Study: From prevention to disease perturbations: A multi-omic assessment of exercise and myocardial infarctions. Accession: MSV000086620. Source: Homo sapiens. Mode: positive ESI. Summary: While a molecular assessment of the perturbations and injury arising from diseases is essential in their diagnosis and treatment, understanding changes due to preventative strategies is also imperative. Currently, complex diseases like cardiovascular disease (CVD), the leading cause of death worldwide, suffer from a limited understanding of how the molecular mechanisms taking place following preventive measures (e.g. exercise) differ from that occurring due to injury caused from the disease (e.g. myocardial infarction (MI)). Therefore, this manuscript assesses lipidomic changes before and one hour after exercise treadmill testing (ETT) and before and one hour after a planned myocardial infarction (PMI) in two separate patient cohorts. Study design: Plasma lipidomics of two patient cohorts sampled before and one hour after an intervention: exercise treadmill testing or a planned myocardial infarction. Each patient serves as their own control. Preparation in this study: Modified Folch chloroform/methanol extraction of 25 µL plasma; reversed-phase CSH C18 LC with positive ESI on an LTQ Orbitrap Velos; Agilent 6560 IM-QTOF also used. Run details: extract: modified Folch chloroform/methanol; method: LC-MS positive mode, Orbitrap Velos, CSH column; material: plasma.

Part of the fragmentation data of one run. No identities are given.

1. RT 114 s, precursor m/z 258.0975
pk 240.1402 100
pk 241.1281 62
pk 198.0395 19
pk 212.9635 18
pk 212.1191 18
pk 215.0256 18
pk 168.0405 17
pk 172.9969 14
pk 217.0753 13
pk 216.0480 13

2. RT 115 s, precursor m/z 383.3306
pk 365.0800 100
pk 322.8849 34
pk 284.9474 32
pk 366.0661 26
pk 347.0358 17
pk 355.3472 15
pk 323.9108 15
pk 339.0115 13
pk 298.9225 12
pk 310.9873 11

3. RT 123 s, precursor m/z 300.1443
pk 300.1486 100
pk 283.1157 29
pk 282.2523 12
pk 255.9107 8
pk 240.2054 5
pk 173.0282 4
pk 264.2876 4
pk 199.0901 4
pk 283.8334 3
pk 226.1749 3

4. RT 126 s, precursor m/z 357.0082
pk 311.0093 100
pk 338.9744 61
pk 296.9502 58
pk 357.0095 57
pk 294.9949 47
pk 313.0249 21
pk 312.0457 20
pk 247.0713 16
pk 338.0004 13
pk 310.0080 11

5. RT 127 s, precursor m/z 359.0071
pk 312.9786 100
pk 340.9908 58
pk 298.9457 48
pk 296.9643 41
pk 312.0541 31
pk 340.0238 22
pk 314.9975 21
pk 247.0778 14
pk 297.8969 11
pk 296.0483 9

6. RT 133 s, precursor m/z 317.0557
pk 271.1153 100
pk 299.0339 71
pk 289.0193 37
pk 298.1501 19
pk 256.1736 8
pk 301.2194 7
pk 288.1504 5
pk 281.0553 4
pk 256.9710 3
pk 255.1766 3

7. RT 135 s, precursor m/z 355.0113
pk 308.9794 100
pk 337.2023 71
pk 295.0052 51
pk 323.2308 42
pk 292.9928 39
pk 311.0405 28
pk 297.1071 23
pk 309.9492 22
pk 336.2697 13
pk 239.0422 7

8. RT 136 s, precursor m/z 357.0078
pk 339.1122 100
pk 311.0184 61
pk 348.7394 41
pk 296.9278 40
pk 294.7367 36
pk 313.1108 32
pk 312.1573 22
pk 338.1497 21
pk 251.1599 21
pk 324.1085 20

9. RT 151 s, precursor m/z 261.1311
pk 229.0832 100
pk 179.0080 79
pk 183.1579 56
pk 201.1303 53
pk 242.1557 47
pk 129.1125 43
pk 217.1840 40
pk 215.0016 33
pk 185.1791 30
pk 218.9198 30

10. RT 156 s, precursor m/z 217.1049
pk 199.1355 100
pk 173.1250 64
pk 155.0470 59
pk 200.0895 35
pk 157.1217 27
pk 184.8559 19
pk 159.0100 16
pk 135.1328 16
pk 116.9186 12
pk 171.0610 10

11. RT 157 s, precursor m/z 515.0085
pk 186.9955 100
pk 268.9986 50
pk 104.9921 33

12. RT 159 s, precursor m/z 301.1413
pk 269.0947 100
pk 283.1299 46
pk 284.1400 29
pk 219.1231 19
pk 255.1992 18
pk 245.0691 17
pk 257.1126 14
pk 282.2153 8
pk 213.0781 7
pk 241.1911 6

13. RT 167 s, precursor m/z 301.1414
pk 283.0165 100
pk 284.1085 33
pk 255.0711 28
pk 241.1746 20
pk 245.1039 19
pk 257.1316 15
pk 269.0719 9
pk 229.1261 7
pk 138.9128 5
pk 227.2115 5

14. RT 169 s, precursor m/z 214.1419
pk 197.0968 100
pk 158.0695 23
pk 196.2267 22
pk 182.2073 13
pk 171.1038 8
pk 154.0438 5
pk 141.1117 5
pk 168.1275 4
pk 155.0376 4
pk 177.0759 4

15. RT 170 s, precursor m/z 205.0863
pk 149.0645 100
pk 188.0956 31
pk 187.1416 27
pk 163.1071 12
pk 177.0499 11
pk 147.0385 7
pk 109.0920 4
pk 159.0140 4
pk 164.0219 3
pk 161.2050 2

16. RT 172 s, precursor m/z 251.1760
pk 130.0645 100
pk 86.0987 62
pk 117.0751 51
pk 175.0706 38
pk 233.1076 22
pk 59.0271 20
pk 193.1759 10
pk 135.0588 5
pk 128.9657 4
pk 223.1130 4

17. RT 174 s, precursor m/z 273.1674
pk 255.1585 100
pk 186.1677 58
pk 245.1493 43
pk 256.1105 30
pk 201.1150 26
pk 215.0029 23
pk 237.0233 21
pk 213.1397 20
pk 185.1615 19
pk 163.0748 16

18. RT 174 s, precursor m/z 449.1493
pk 393.0861 100
pk 337.0234 59
pk 449.1451 24
pk 260.9923 15
pk 128.9534 12
pk 328.8333 7
pk 164.9234 3
pk 147.1170 2

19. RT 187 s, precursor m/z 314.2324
pk 255.1867 100
pk 85.0613 27
pk 153.1113 8
pk 296.2513 5
pk 297.1513 4
pk 241.2412 3
pk 295.3174 3
pk 135.0475 3
pk 144.1897 3

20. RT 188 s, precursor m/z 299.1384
pk 281.1951 100
pk 227.1996 44
pk 280.1713 36
pk 239.0765 32
pk 282.0962 25
pk 216.9782 18
pk 263.0874 17
pk 199.2162 17
pk 253.1542 16
pk 271.3209 15

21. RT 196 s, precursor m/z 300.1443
pk 283.0953 100
pk 272.2495 12
pk 281.2760 7
pk 258.7646 6
pk 242.1036 6
pk 214.1737 6
pk 287.8552 5
pk 257.2476 4
pk 215.0158 3
pk 256.1154 3

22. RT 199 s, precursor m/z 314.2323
pk 296.2635 100
pk 255.1375 72
pk 242.2141 55
pk 229.0944 50
pk 297.1751 38
pk 241.2659 33
pk 257.2566 24
pk 85.0987 16
pk 295.3032 16
pk 182.2244 12

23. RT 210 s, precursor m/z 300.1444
pk 283.1096 100
pk 282.1046 30
pk 242.0704 12
pk 254.9718 10
pk 256.0928 8
pk 271.2630 8
pk 230.1927 6
pk 167.9136 5
pk 228.2688 5
pk 182.1135 5

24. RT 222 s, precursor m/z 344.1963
pk 284.1564 100
pk 326.1678 51
pk 272.1786 47
pk 327.1829 46
pk 285.2848 37
pk 286.2238 33
pk 271.1957 22
pk 85.0481 10
pk 283.1743 10
pk 244.1011 9

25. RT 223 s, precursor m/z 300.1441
pk 283.1915 100
pk 282.2251 97
pk 199.0188 34
pk 240.2777 27
pk 241.1283 20
pk 256.9561 19
pk 246.1981 14
pk 116.0757 13
pk 253.0884 12
pk 227.1651 11

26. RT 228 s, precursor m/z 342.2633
pk 283.2035 100
pk 85.1009 18
pk 181.1523 18
pk 163.1346 8

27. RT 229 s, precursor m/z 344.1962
pk 284.1940 100
pk 262.8984 57
pk 128.9545 36
pk 182.1619 31
pk 286.1416 31
pk 200.1369 30
pk 285.1939 26
pk 181.1595 26
pk 97.0703 21
pk 291.9413 21

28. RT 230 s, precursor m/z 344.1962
pk 286.1471 100
pk 284.2122 80
pk 327.2279 39
pk 285.1989 32
pk 326.2844 28
pk 272.2710 24
pk 283.2000 19
pk 271.2218 12
pk 85.0813 11
pk 325.3731 7

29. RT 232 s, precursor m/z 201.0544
pk 160.0735 100
pk 173.1097 69
pk 182.1201 49
pk 171.1274 40
pk 183.2315 21
pk 114.0781 15
pk 143.0274 11
pk 142.1838 8
pk 158.0610 5
pk 178.1631 4

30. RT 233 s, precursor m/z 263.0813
pk 245.1659 100
pk 167.1848 14
pk 105.0102 10
pk 137.1546 7
pk 135.1280 7
pk 81.0629 7
pk 164.8928 6
pk 121.1262 6
pk 203.1162 6
pk 151.1650 5

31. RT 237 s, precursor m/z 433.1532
pk 377.0222 100
pk 335.1528 37
pk 320.9578 35
pk 279.0672 34
pk 415.2462 26
pk 397.3040 13
pk 244.9972 12
pk 414.3074 11
pk 396.2599 10
pk 222.9869 10

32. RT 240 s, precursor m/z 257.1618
pk 239.1963 100
pk 197.1050 35
pk 240.2404 34
pk 159.1824 31
pk 238.1674 18
pk 229.2709 13
pk 221.2628 10
pk 212.1620 9
pk 216.0949 8
pk 214.9141 8

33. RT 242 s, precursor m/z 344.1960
pk 285.2063 100
pk 284.1938 72
pk 262.8981 21
pk 144.1014 17
pk 283.1891 15
pk 183.1748 11
pk 155.0226 7
pk 331.9483 6
pk 167.0488 6
pk 243.1456 6

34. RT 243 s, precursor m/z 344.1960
pk 285.1957 100
pk 327.2552 46
pk 286.1377 34
pk 284.2166 32
pk 326.1570 28
pk 283.2810 10
pk 307.9785 7
pk 295.3336 7
pk 182.1947 6
pk 144.1092 5

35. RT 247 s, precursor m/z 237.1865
pk 86.1337 100
pk 87.1310 59

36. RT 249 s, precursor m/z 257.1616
pk 159.1049 100
pk 239.2194 74
pk 215.1483 22
pk 240.2506 19
pk 225.2719 15
pk 197.0462 13
pk 201.1924 13
pk 187.2328 12
pk 155.1600 12
pk 131.1055 11

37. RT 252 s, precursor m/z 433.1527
pk 377.0614 100
pk 320.9911 40
pk 279.0681 35
pk 415.2543 32
pk 335.1416 32
pk 397.2624 18
pk 244.9128 14
pk 414.2367 13
pk 215.1123 12
pk 396.2941 10

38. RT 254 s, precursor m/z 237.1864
pk 86.1207 100
pk 87.0909 60

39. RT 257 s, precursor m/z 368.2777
pk 189.1608 100
pk 85.0976 54
pk 207.1366 46
pk 309.1909 44
pk 123.0758 17
pk 350.1777 13
pk 133.0239 12
pk 308.0995 11
pk 157.1170 8
pk 310.0178 7

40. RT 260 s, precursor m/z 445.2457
pk 445.2429 100
pk 311.1248 63
pk 156.9489 60
pk 325.1404 52
pk 142.9474 42
pk 300.1451 34
pk 341.0177 30
pk 240.9056 27
pk 128.9531 25
pk 204.9382 16

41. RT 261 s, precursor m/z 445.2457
pk 429.2043 100
pk 427.2946 35
pk 385.1546 18
pk 363.0574 14
pk 401.1164 9
pk 341.0134 8
pk 387.1925 8
pk 325.2439 7
pk 333.2060 7
pk 386.2695 7

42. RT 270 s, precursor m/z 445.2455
pk 429.1685 100
pk 427.3085 45
pk 362.9742 24
pk 386.9263 20
pk 426.4578 18
pk 385.1078 17
pk 325.1868 17
pk 333.0334 12
pk 386.1715 10
pk 359.8268 10

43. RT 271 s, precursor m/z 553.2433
pk 495.1905 100
pk 439.1273 47
pk 535.2709 29
pk 369.1822 17
pk 493.0646 16
pk 128.9532 15
pk 343.1296 10
pk 195.0418 7
pk 452.6961 7
pk 444.4466 6

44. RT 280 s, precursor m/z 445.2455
pk 428.9927 100
pk 427.2979 34
pk 436.8901 21
pk 385.2075 18
pk 387.1023 11
pk 362.9864 11
pk 333.1449 10
pk 340.8675 9
pk 325.2006 8
pk 359.0587 5

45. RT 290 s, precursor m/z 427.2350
pk 315.2717 100
pk 409.2773 60
pk 185.1659 48
pk 269.1938 44
pk 410.3392 42
pk 297.2799 20
pk 334.0122 17
pk 203.1471 17
pk 366.8723 15
pk 408.3580 12

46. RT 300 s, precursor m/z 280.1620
pk 262.2082 100
pk 263.2151 72
pk 244.2048 39
pk 245.1810 27
pk 206.0334 16
pk 261.3136 10
pk 205.0747 8
pk 150.0918 5
pk 178.1219 5
pk 164.1269 5

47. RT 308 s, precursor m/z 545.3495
pk 485.1840 100
pk 249.9327 65
pk 527.4597 64
pk 526.7614 54
pk 487.2123 38
pk 211.0884 30
pk 501.0474 25
pk 536.8304 24
pk 463.0210 23
pk 510.3949 18

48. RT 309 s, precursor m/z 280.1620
pk 263.2322 100
pk 262.2601 55
pk 245.2298 43
pk 206.0838 25
pk 244.2025 18
pk 205.0724 10
pk 149.0915 5
pk 261.2888 5
pk 150.0480 4
pk 163.1458 4

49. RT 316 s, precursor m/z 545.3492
pk 249.9354 100
pk 545.3527 80
pk 527.2282 75
pk 485.1954 68
pk 433.1818 59
pk 528.2611 50
pk 487.0250 43
pk 526.3830 41
pk 488.1079 24
pk 460.1923 24

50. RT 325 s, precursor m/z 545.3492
pk 433.2179 100
pk 485.2188 59
pk 527.5066 53
pk 487.3607 38
pk 528.2950 38
pk 526.6247 28
pk 486.4187 25
pk 249.9424 24
pk 489.2706 23
pk 509.3277 22

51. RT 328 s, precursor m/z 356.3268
pk 338.3430 100
pk 318.2693 76
pk 339.2161 75
pk 296.1950 56
pk 300.1279 31
pk 314.7794 28
pk 320.2256 27
pk 297.1756 25
pk 340.9587 22
pk 238.2379 21

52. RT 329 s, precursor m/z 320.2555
pk 320.2590 100
pk 263.0682 90
pk 264.0823 42
pk 302.2413 3
pk 303.2729 2

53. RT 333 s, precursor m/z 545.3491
pk 433.2546 100
pk 487.1165 47
pk 528.2926 45
pk 513.4905 43
pk 471.3529 32
pk 526.6725 29
pk 501.4280 28
pk 469.3506 26
pk 510.1996 25
pk 327.2063 24

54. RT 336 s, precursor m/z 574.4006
pk 231.1745 100
pk 133.0858 90
pk 275.2011 90
pk 375.1685 62
pk 376.1711 47
pk 432.2513 33
pk 431.2304 31
pk 485.2019 27
pk 455.1864 27
pk 533.2603 26

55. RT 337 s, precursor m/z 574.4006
pk 557.3568 100
pk 556.3639 78
pk 488.3502 19
pk 487.1717 10
pk 514.0705 8
pk 485.3223 7
pk 516.2908 6
pk 539.3829 5
pk 515.4240 5
pk 471.1928 3

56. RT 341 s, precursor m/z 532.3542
pk 375.1720 100
pk 431.2345 85
pk 487.2970 32
pk 532.3541 5
pk 319.1095 4

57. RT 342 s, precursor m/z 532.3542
pk 487.2806 100
pk 431.2214 25
pk 487.9481 3

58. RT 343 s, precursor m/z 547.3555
pk 538.1084 100
pk 529.3970 98
pk 530.3586 91
pk 511.2933 65
pk 512.2880 44
pk 528.7103 31
pk 538.8970 22
pk 487.2065 19
pk 475.3940 15
pk 488.1920 15

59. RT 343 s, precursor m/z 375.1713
pk 319.1094 100
pk 375.1724 64
pk 263.0470 55
pk 320.1133 9
pk 264.0505 3

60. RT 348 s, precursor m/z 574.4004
pk 556.4250 100
pk 557.4368 70
pk 487.3177 38
pk 488.4159 32
pk 555.3849 14
pk 514.0275 13
pk 455.2662 10
pk 565.2673 8
pk 435.3292 8
pk 515.1702 8

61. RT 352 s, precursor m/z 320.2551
pk 263.0468 100
pk 264.0626 35

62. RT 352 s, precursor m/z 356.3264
pk 338.2742 100
pk 339.3077 42
pk 268.9174 32
pk 318.3724 28
pk 296.3476 27
pk 287.0869 20
pk 283.2323 19
pk 314.2708 13
pk 255.1002 13
pk 256.2455 13

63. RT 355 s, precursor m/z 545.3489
pk 526.4020 100
pk 527.4958 51
pk 186.1238 15
pk 484.1824 6
pk 483.2772 5
pk 362.3300 5
pk 330.2739 5
pk 460.4325 5
pk 528.3471 5
pk 359.1963 4

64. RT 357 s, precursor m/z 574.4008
pk 488.2940 100
pk 481.1444 60
pk 574.3984 60
pk 481.9073 59
pk 487.2855 54
pk 556.3788 29
pk 555.5052 21
pk 455.1425 17
pk 535.6579 14
pk 436.5172 14

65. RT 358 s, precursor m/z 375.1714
pk 319.1096 100
pk 375.1725 64
pk 263.0471 53
pk 320.1134 9
pk 264.0505 3

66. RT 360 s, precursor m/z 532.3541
pk 487.2840 100
pk 431.2528 21
pk 515.3362 20
pk 487.9935 3

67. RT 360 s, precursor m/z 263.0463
pk 245.2334 100
pk 123.0715 12
pk 109.0923 9
pk 135.0972 9
pk 149.1171 8
pk 175.1824 7
pk 137.1341 6
pk 121.1350 5
pk 81.0514 4
pk 147.1747 4

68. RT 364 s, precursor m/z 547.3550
pk 529.2250 100
pk 530.4183 55
pk 219.0829 24
pk 487.2888 17
pk 175.0289 12
pk 220.1280 10
pk 489.2669 7
pk 363.3127 7
pk 262.7617 7
pk 319.1949 6

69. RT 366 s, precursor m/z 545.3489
pk 483.2473 100
pk 484.2710 67
pk 527.2708 40
pk 526.3674 34
pk 485.1288 18
pk 528.9267 12
pk 487.1656 12
pk 488.7064 11
pk 528.1716 9
pk 501.1479 8

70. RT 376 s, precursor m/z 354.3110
pk 267.0515 100
pk 116.1025 47
pk 336.3166 39
pk 337.1897 35
pk 285.0415 28
pk 103.0739 27
pk 308.3033 21
pk 339.1436 15
pk 294.3474 14
pk 268.9499 12

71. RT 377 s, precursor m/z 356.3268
pk 227.1004 100
pk 339.2792 87
pk 320.3136 10
pk 267.9758 7
pk 300.1609 5
pk 337.3799 3
pk 299.1689 3
pk 281.2565 3
pk 296.1901 2
pk 255.2689 2

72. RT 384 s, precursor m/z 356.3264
pk 320.2554 100
pk 267.9991 80
pk 286.0089 67
pk 285.0096 35
pk 266.9987 25
pk 227.1268 8
pk 196.8795 7
pk 139.0839 6
pk 278.8887 6
pk 102.1048 6

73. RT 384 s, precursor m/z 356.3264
pk 320.2848 100
pk 227.2351 46
pk 339.3509 42
pk 268.0453 22
pk 338.3491 14
pk 267.0988 13
pk 269.0250 11
pk 298.3550 8
pk 180.9811 7
pk 285.9977 6

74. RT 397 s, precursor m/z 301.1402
pk 283.1986 100
pk 255.2379 32
pk 265.2881 31
pk 282.2242 31
pk 245.1305 15
pk 173.2139 14
pk 240.1280 11
pk 198.1019 7
pk 247.2656 6
pk 264.2384 6

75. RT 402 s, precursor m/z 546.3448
pk 527.3955 100
pk 528.3362 27
pk 184.0397 25
pk 185.0553 7
pk 529.3416 3

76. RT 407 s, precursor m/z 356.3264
pk 338.2999 100
pk 264.1156 39
pk 282.2461 32
pk 339.3000 30
pk 118.1359 29
pk 299.3189 22
pk 263.2548 16
pk 300.2704 13
pk 181.0045 13
pk 310.3365 12

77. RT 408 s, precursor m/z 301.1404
pk 282.1689 100
pk 283.1896 63
pk 265.2087 25
pk 245.1554 19
pk 247.2884 9
pk 172.8275 7
pk 200.2302 7
pk 280.2867 7
pk 198.1612 6
pk 259.1805 6

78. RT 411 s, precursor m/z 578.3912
pk 520.3053 100
pk 560.4308 11
pk 559.7071 9
pk 519.1791 7
pk 561.3054 5
pk 548.5727 4
pk 566.7571 4
pk 265.2645 4
pk 569.6173 3
pk 239.2469 2

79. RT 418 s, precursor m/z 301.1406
pk 301.1391 100
pk 282.1703 19
pk 228.1272 14
pk 283.1400 10
pk 227.1160 6
pk 245.0934 3
pk 246.1936 2
pk 255.3016 1
pk 229.2148 1
pk 241.2462 1

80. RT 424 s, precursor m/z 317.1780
pk 299.2249 100
pk 300.3242 35
pk 261.1858 22
pk 149.1629 21
pk 255.2549 18
pk 205.1752 15
pk 163.2036 15
pk 233.1707 15
pk 286.1506 13
pk 263.1875 13

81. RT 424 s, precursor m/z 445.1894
pk 445.1897 100
pk 389.1270 17
pk 271.2056 13
pk 279.1139 9
pk 215.1432 8
pk 335.1767 7
pk 223.0520 6
pk 333.0648 5
pk 341.0167 5
pk 159.0807 2

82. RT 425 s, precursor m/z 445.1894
pk 389.1215 100
pk 429.1131 65
pk 335.1613 51
pk 333.1222 25
pk 271.1931 24
pk 241.1740 19
pk 427.3262 18
pk 279.1137 13
pk 215.1205 11
pk 363.3406 8

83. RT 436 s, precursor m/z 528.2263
pk 378.2157 100
pk 472.1654 99
pk 241.1906 34
pk 448.2648 33
pk 377.0926 25
pk 322.1315 24
pk 433.1421 23
pk 510.3161 20
pk 469.2759 13
pk 283.2980 10

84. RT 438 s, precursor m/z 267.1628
pk 249.1845 100
pk 258.7298 24
pk 169.1749 22
pk 207.1875 18
pk 250.2026 16
pk 123.1644 15
pk 209.0479 14
pk 148.8064 12
pk 235.0793 11
pk 231.0661 11

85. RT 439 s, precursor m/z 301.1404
pk 301.1412 100
pk 245.0775 1

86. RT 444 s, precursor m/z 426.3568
pk 367.2925 100
pk 265.2794 31
pk 283.2032 25
pk 297.2373 21
pk 269.1726 21
pk 311.2470 20
pk 247.2499 17
pk 255.1960 16
pk 241.1541 9
pk 325.2519 7

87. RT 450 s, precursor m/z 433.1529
pk 377.0282 100
pk 335.1296 41
pk 321.0158 32
pk 279.0721 29
pk 244.9805 12
pk 215.1163 11
pk 223.0394 10
pk 271.1718 6
pk 159.1508 3

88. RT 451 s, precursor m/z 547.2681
pk 184.0731 100
pk 104.1067 45
pk 293.1785 29
pk 185.0767 11
pk 105.1098 6
pk 529.3465 6
pk 528.3467 4
pk 311.1886 4

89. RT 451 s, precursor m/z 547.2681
pk 528.3405 100
pk 529.3145 66
pk 184.0096 35
pk 293.1364 31
pk 491.1023 26
pk 530.3650 9
pk 487.2347 4
pk 185.1457 2

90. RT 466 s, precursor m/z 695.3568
pk 637.3176 100
pk 659.2721 38
pk 638.3957 29
pk 660.3407 22
pk 678.4744 21
pk 686.5425 19
pk 522.2606 16
pk 681.2024 14
pk 593.0985 13
pk 679.4390 13

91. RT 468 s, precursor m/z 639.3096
pk 583.2480 100
pk 582.2452 37
pk 527.1858 31
pk 526.1833 19
pk 639.3110 16
pk 394.0893 9
pk 395.0911 7
pk 393.0863 6
pk 525.1773 4
pk 338.0266 4

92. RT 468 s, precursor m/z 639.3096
pk 582.3157 100
pk 583.1658 46
pk 581.5788 21
pk 526.2346 3

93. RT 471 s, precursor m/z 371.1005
pk 285.0094 100
pk 266.9988 97
pk 355.0698 96
pk 281.0509 15
pk 149.0447 7
pk 299.0614 5
pk 268.9779 5
pk 339.0389 4

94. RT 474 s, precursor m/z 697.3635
pk 325.2113 100
pk 659.2856 28
pk 184.0713 24
pk 582.2330 23
pk 469.0912 22
pk 334.2225 19
pk 224.8137 18
pk 629.2322 18
pk 275.0586 17
pk 413.0613 16

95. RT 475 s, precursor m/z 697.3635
pk 639.4531 100
pk 637.3715 97
pk 659.3391 57
pk 325.2326 54
pk 638.3733 43
pk 636.3406 29
pk 679.5867 22
pk 660.2407 19
pk 184.1301 17
pk 641.3180 16

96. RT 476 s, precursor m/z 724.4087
pk 638.3146 100
pk 325.2797 28
pk 707.5726 26
pk 706.6690 22
pk 665.6717 17
pk 639.3541 15
pk 663.2728 15
pk 637.4051 14
pk 326.2514 11
pk 705.7971 10

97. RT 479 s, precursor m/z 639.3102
pk 583.2483 100
pk 527.1859 30
pk 582.2453 21
pk 526.1822 14
pk 639.3132 14
pk 394.0896 8
pk 395.0913 7
pk 393.0867 3
pk 471.1226 3
pk 338.0272 3

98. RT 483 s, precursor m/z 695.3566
pk 610.3226 100
pk 184.0732 19
pk 319.1946 12
pk 325.2121 11
pk 525.1606 9
pk 469.0982 8
pk 320.1937 5
pk 657.2186 5
pk 633.0178 5
pk 368.2261 5

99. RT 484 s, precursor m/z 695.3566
pk 610.2921 100
pk 677.5029 17
pk 637.5349 15
pk 657.4785 11
pk 659.2682 11
pk 636.6707 10
pk 678.4677 9
pk 325.2112 7
pk 635.3926 6
pk 656.3294 6

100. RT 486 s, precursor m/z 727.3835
pk 669.3301 100
pk 613.2678 78
pk 369.1820 37
pk 670.3352 21
pk 614.2715 18
pk 557.2062 16
pk 610.3208 7
pk 727.3904 5
pk 313.1205 5
pk 611.3245 4

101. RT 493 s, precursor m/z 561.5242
pk 281.2601 100
pk 282.2421 52
pk 280.2360 48
pk 264.1957 15
pk 263.2762 8
pk 246.2783 8
pk 543.4423 7
pk 265.2322 5
pk 421.8599 5
pk 542.5429 4

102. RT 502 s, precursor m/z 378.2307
pk 318.2103 100
pk 378.2316 48
pk 336.2208 15
pk 98.9751 3

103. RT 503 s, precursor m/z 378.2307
pk 318.2226 100
pk 336.2172 6
pk 361.3756 5
pk 360.2842 4
pk 319.3132 4
pk 195.1091 4
pk 293.0074 2
pk 133.1675 2

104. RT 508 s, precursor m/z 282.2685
pk 264.2350 100
pk 246.2374 43
pk 265.2252 5
pk 222.2592 3
pk 166.1624 3
pk 247.2238 2
pk 185.2026 2

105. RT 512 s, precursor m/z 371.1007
pk 355.0699 100
pk 285.0096 98
pk 266.9990 94
pk 281.0512 13
pk 149.0447 6
pk 299.0618 5
pk 339.0388 4
pk 268.9777 4

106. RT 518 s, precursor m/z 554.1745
pk 104.1065 100
pk 255.2314 61
pk 283.7735 36
pk 184.0745 33
pk 305.6660 32
pk 118.1239 32
pk 383.4439 32
pk 465.2462 31
pk 221.2769 31

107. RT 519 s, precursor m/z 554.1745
pk 371.1145 100
pk 537.3586 72
pk 536.4273 28
pk 494.2977 20
pk 469.0992 17
pk 518.8812 16
pk 535.5915 10
pk 525.2085 10
pk 510.0313 9
pk 524.3481 9

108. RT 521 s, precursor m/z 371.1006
pk 355.0698 100
pk 285.0094 98
pk 266.9987 98
pk 281.0509 15
pk 149.0447 7
pk 268.9784 5
pk 299.0612 5
pk 339.0381 5

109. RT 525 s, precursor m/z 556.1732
pk 201.1124 100
pk 311.2937 95
pk 133.0857 54
pk 497.3007 34
pk 128.9523 19
pk 434.0784 19
pk 177.1109 18
pk 515.1989 16
pk 175.1819 16
pk 199.9199 14

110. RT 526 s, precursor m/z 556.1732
pk 539.3516 100
pk 311.2525 73
pk 371.1737 46
pk 538.4174 43
pk 201.0763 36
pk 537.7524 31
pk 498.4207 21
pk 471.2594 19
pk 496.3076 17
pk 497.2441 17

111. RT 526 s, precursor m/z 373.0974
pk 283.2629 100
pk 284.2665 22
pk 357.0671 14
pk 268.9960 6
pk 287.0062 4

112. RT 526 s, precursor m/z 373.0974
pk 283.2693 100
pk 357.0935 90
pk 284.2672 23
pk 356.2144 5
pk 313.2102 4
pk 355.2758 2

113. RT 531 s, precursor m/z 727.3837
pk 667.4026 100
pk 573.4174 87
pk 669.3624 86
pk 709.3299 63
pk 645.2135 53
pk 710.4897 40
pk 668.3992 30
pk 666.5888 22
pk 377.2331 22
pk 642.4274 20

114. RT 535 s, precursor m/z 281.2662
pk 263.2178 100
pk 264.2010 67
pk 245.2204 44
pk 246.2289 29
pk 165.2130 4
pk 179.1775 4
pk 170.1413 4
pk 156.1385 3
pk 221.2309 3
pk 149.1303 3

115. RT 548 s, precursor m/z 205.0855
pk 204.1464 100
pk 205.1474 17
pk 205.0874 12
pk 205.1226 12
pk 205.1938 10
pk 204.0798 5
pk 205.0656 5

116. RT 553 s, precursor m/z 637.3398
pk 637.3417 100
pk 581.2837 53
pk 353.1877 38
pk 525.2226 8
pk 581.2050 5
pk 297.1252 3
pk 165.0312 3
pk 241.0626 2
pk 525.1555 2

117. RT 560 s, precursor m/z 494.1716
pk 445.0966 100
pk 476.4816 44
pk 477.2991 39
pk 409.1074 22
pk 325.1646 20
pk 309.3755 12
pk 283.3151 11
pk 295.1852 10
pk 433.3221 10
pk 450.3656 9

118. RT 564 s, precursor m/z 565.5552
pk 283.2601 100
pk 284.2697 63
pk 282.2452 57
pk 509.1161 8
pk 265.2859 3
pk 267.2478 3
pk 266.2180 2
